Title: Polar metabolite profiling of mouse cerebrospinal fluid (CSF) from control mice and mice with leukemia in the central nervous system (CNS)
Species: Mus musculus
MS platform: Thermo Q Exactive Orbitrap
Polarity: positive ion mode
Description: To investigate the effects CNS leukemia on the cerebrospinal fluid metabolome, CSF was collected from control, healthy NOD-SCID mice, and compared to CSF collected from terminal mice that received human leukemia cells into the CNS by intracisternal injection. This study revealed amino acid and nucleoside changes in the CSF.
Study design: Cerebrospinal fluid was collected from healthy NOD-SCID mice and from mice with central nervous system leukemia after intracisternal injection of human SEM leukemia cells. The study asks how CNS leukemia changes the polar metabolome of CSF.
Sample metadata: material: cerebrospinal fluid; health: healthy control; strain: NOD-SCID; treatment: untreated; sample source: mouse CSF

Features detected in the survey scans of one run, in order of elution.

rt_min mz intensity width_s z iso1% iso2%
2.30 596.362 5.7e5 21 - - -
2.30 243.072 5.6e5 11 - - -
2.33 219.095 9.8e5 16 - - -
2.33 270.088 7.4e5 16 - - -
2.33 170.096 5.2e5 10 - - -
2.35 242.084 1.4e6 21 - - -
2.35 596.246 9.7e5 6 - - -
2.35 279.089 7.1e5 26 - - -
2.35 313.966 5.8e5 10 - - -
2.38 441.213 1.5e6 14 - - -
2.38 225.048 1.5e6 14 - - -
2.38 679.271 1.2e6 14 - - -
2.38 181.097 9.4e5 13 - - -
2.38 212.149 8.3e5 16 - - -
2.38 272.104 7.2e5 18 - - -
2.38 211.045 6.1e5 30 - - -
2.38 341.107 5.5e5 32 - - -
2.38 271.114 5.4e5 14 - - -
2.38 323.114 4.8e5 13 - - -
2.38 125.107 4.5e5 70 - - -
2.38 91.698 3.1e5 18 - - -
2.41 211.069 1.5e6 11 - - -
2.41 153.028 1.2e6 32 - - -
2.41 228.096 9.0e5 16 - - -
2.41 477.189 8.8e5 18 - - -
2.41 589.187 6.9e5 18 - - -
2.41 191.081 5.9e5 51 - - -
2.41 164.053 5.2e5 13 - - -
2.41 185.128 4.8e5 53 - - -
2.41 103.054 4.3e5 13 - - -
2.41 191.062 4.1e5 14 - - -
2.43 226.098 2.0e6 19 - - -
2.43 221.125 1.7e6 19 - - -
2.43 179.026 6.0e5 13 - - -
2.43 472.194 5.8e5 10 - - -
2.43 111.044 4.6e5 13 - - -
2.46 167.073 2.1e6 10 - - -
2.46 240.180 1.9e6 19 - - -
2.46 139.086 1.7e6 18 - - -
2.46 167.087 1.6e6 14 - - -
2.46 106.065 1.4e6 14 - - -
2.46 242.093 1.3e6 18 - - -
2.46 342.109 1.2e6 18 - - -
2.46 395.063 1.1e6 19 - - -
2.46 221.021 1.0e6 14 - - -
2.46 142.077 9.4e5 27 - - -
2.46 241.076 9.1e5 16 - - -
2.46 221.128 8.4e5 14 - - -
2.46 169.133 7.9e5 19 - - -
2.46 243.182 6.6e5 14 - - -
2.46 216.123 5.9e5 32 - - -
2.46 147.091 5.5e5 18 - - -
2.46 206.092 3.8e5 56 - - -
2.49 120.068 1.9e6 14 - - -
2.49 413.125 1.5e6 14 - - -
2.49 283.029 1.4e6 32 - - -
2.49 340.144 1.2e6 11 - - -
2.49 240.062 9.3e5 22 - - -
2.49 224.102 8.7e5 37 - - -
2.49 124.076 8.0e5 14 - - -
2.49 221.201 7.0e5 10 - - -
2.49 150.055 6.3e5 19 - - -
2.49 241.070 6.1e5 16 - - -
2.49 239.978 5.7e5 14 - - -
2.49 135.055 5.5e5 24 - - -
2.49 194.084 3.6e5 22 - - -
2.49 138.079 3.2e5 6 - - -
2.49 412.129 3.1e5 13 - - -
2.51 228.086 2.3e6 46 - - -
2.51 168.078 2.0e6 13 - - -
2.51 214.107 2.0e6 18 - - -
2.51 117.070 5.2e5 14 - - -
2.51 123.091 4.6e5 18 - - -
2.51 351.081 4.4e5 18 - - -
2.51 461.220 2.6e5 11 - - -
2.54 136.063 2.4e6 14 - - -
2.54 97.076 2.2e6 16 - - -
2.54 172.133 2.0e6 24 - - -
2.54 167.074 2.0e6 14 - - -
2.54 249.086 1.5e6 22 - - -
2.54 181.026 1.1e6 13 - - -
2.54 148.087 9.0e5 40 - - -
2.54 201.098 8.4e5 22 - - -
2.54 271.055 8.2e5 18 - - -
2.54 193.078 7.5e5 18 - - -
2.54 199.096 4.4e5 19 - - -
2.54 193.097 3.4e5 27 - - -
2.54 227.138 2.5e5 13 - - -
2.54 339.118 2.4e5 8 - - -
2.57 198.052 5.2e5 13 - - -
2.59 253.091 1.5e6 37 - - -
2.59 85.040 5.9e5 21 - - -
2.62 157.072 1.5e6 14 - - -
2.62 345.162 6.0e5 29 - - -
2.62 240.114 4.6e5 8 - - -
2.62 324.090 4.4e5 43 - - -
2.62 156.102 4.0e5 29 - - -
2.62 167.024 3.7e5 10 - - -
2.62 284.105 3.6e5 26 - - -
2.62 325.156 2.3e5 6 - - -
